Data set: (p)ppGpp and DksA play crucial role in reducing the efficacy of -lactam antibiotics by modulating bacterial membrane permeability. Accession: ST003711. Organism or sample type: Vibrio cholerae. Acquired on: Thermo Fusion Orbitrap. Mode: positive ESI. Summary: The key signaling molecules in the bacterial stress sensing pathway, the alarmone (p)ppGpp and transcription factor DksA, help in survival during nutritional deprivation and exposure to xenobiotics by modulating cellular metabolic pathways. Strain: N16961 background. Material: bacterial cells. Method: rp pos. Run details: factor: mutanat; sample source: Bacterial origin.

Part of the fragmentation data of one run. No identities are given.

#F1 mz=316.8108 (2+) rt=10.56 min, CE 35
strong (>30%): 58.0655 140.1439 492.4766 493.4801
medium (5-30%): 145.0352 316.8116 450.4284
weak (<5%): 377.3405 436.4130 494.4822

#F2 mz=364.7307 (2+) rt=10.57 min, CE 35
strong (>30%): 136.9316 154.9422 210.9685 431.1884 449.1992 685.4142
medium (5-30%): 172.9528 192.9579 447.1838 450.2020

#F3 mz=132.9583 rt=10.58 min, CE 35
strong (>30%): 68.9825 86.9932 105.0038 119.0194
medium (5-30%): 73.0651 84.1178 91.0244 101.0087

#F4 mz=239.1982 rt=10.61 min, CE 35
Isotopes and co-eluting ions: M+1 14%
strong (>30%): 239.1989
medium (5-30%): 67.0546 95.0857 100.1137 118.8588 204.0566

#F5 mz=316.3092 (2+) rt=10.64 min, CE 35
strong (>30%): 58.0655 140.1439 492.4768 493.4796
medium (5-30%): 284.2953 316.3099 377.3405 436.4134 450.4296
weak (<5%): 106.0865

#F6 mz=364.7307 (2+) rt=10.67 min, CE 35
strong (>30%): 136.9316 154.9423 210.9686 431.1884 449.1993 685.4142
medium (5-30%): 172.9527 192.9580 228.9790 686.4172

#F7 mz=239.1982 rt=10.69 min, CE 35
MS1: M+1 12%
strong (>30%): 239.1988
medium (5-30%): 108.0486 113.0599 162.9766 237.0182

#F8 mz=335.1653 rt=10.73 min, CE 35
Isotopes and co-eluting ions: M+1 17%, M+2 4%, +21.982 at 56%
strong (>30%): 51.9564 58.0654 67.0544 74.0967 189.1280 203.8764 269.9700 318.8320

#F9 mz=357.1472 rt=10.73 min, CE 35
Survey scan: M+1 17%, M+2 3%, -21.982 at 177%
strong (>30%): 357.1483
weak (<5%): 56.0817 57.0701 114.9729 148.9296 154.1418 220.8449 242.8947 285.3482 303.7182

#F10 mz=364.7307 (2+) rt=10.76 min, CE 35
strong (>30%): 136.9316 154.9422 210.9685 431.1889 449.1991 685.4148
medium (5-30%): 172.9529 192.9579 475.2150 686.4159

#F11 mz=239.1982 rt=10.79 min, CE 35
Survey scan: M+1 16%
strong (>30%): 239.1989
medium (5-30%): 57.0702 130.8612 183.0426

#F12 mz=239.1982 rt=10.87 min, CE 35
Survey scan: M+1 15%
strong (>30%): 239.1987
medium (5-30%): 85.9775 116.1268

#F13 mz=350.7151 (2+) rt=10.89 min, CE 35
strong (>30%): 136.9317 154.9422 210.9687 421.1680 429.1728 447.1837 657.3827
medium (5-30%): 172.9531 192.9578 403.1568

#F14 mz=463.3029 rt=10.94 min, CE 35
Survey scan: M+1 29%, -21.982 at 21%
strong (>30%): 463.3060
weak (<5%): 57.0722 73.0471 78.9845 92.8887 111.0422 403.1258 403.1657 421.1793 430.0914

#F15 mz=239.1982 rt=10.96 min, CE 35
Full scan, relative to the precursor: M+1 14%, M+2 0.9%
strong (>30%): 239.1988
medium (5-30%): 57.0701 69.0702 74.9961 81.0703 153.1922 158.9598 196.0346

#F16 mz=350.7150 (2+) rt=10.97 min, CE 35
strong (>30%): 136.9317 154.9423 172.9528 192.9577 210.9686 421.1679 429.1734 447.1830 657.3834
medium (5-30%): 403.1557

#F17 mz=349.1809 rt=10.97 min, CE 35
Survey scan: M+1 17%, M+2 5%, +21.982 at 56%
strong (>30%): 56.0592 61.0408 74.0968 152.8668 176.9850 235.8349 257.0408 300.3613 317.1422

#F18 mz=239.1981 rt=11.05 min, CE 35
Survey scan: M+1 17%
strong (>30%): 239.1990
medium (5-30%): 73.9363 99.0647 159.2079

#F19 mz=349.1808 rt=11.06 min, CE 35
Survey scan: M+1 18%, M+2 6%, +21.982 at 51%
strong (>30%): 60.0348 74.0967 88.0608 117.0014 159.9228 176.9850 180.0317 349.1840

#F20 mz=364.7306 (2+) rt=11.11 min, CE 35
strong (>30%): 136.9317 154.9423 210.9686 431.1889 449.1993 685.4149
medium (5-30%): 172.9529 192.9578 447.1841 450.2023

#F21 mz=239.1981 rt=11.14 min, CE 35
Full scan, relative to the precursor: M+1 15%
strong (>30%): 239.1990
medium (5-30%): 56.9732 67.0126 94.9240

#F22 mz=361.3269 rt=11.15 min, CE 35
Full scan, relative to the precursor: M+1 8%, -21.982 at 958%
strong (>30%): 361.3287
weak (<5%): 72.9816 133.0378 344.6669

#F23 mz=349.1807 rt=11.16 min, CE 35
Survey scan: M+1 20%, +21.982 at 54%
strong (>30%): 74.0967 116.0055 130.9794 132.9949 149.9655 149.9965 150.0047 176.9851 261.1278 349.1833

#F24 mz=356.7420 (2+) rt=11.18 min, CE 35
strong (>30%): 57.0701 138.9651 156.9748 173.5364 182.0074 194.9908 223.8130 238.0328 669.4382 670.4380

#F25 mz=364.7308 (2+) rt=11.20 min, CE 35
strong (>30%): 136.9316 154.9422 210.9686 431.1885 449.1991 685.4142
medium (5-30%): 172.9527 192.9580 450.2027 686.4171

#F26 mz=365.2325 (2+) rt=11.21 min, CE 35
strong (>30%): 136.9317 154.9423 210.9687 431.1887 449.1993 685.4142
medium (5-30%): 172.9529 192.9580 450.2026 686.4189

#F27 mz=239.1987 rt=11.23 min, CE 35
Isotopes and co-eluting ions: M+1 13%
strong (>30%): 239.1986
medium (5-30%): 50.8954 50.9836 55.0544 57.0003 174.1629 184.1717

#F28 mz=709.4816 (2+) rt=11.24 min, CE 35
strong (>30%): 549.4901
medium (5-30%): 81.0704 95.0860 290.9355 449.1991 529.1658 550.4933 572.2080 709.4822 869.4744

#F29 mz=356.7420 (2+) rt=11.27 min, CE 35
strong (>30%): 57.0702 69.0701 156.9752 182.0070 238.0341 431.2053 489.2711 624.3467 669.4365 670.4401

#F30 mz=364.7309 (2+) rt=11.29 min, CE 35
strong (>30%): 136.9317 154.9423 210.9687 449.1993 685.4144
medium (5-30%): 172.9529 192.9581 431.1888 450.2026 686.4172
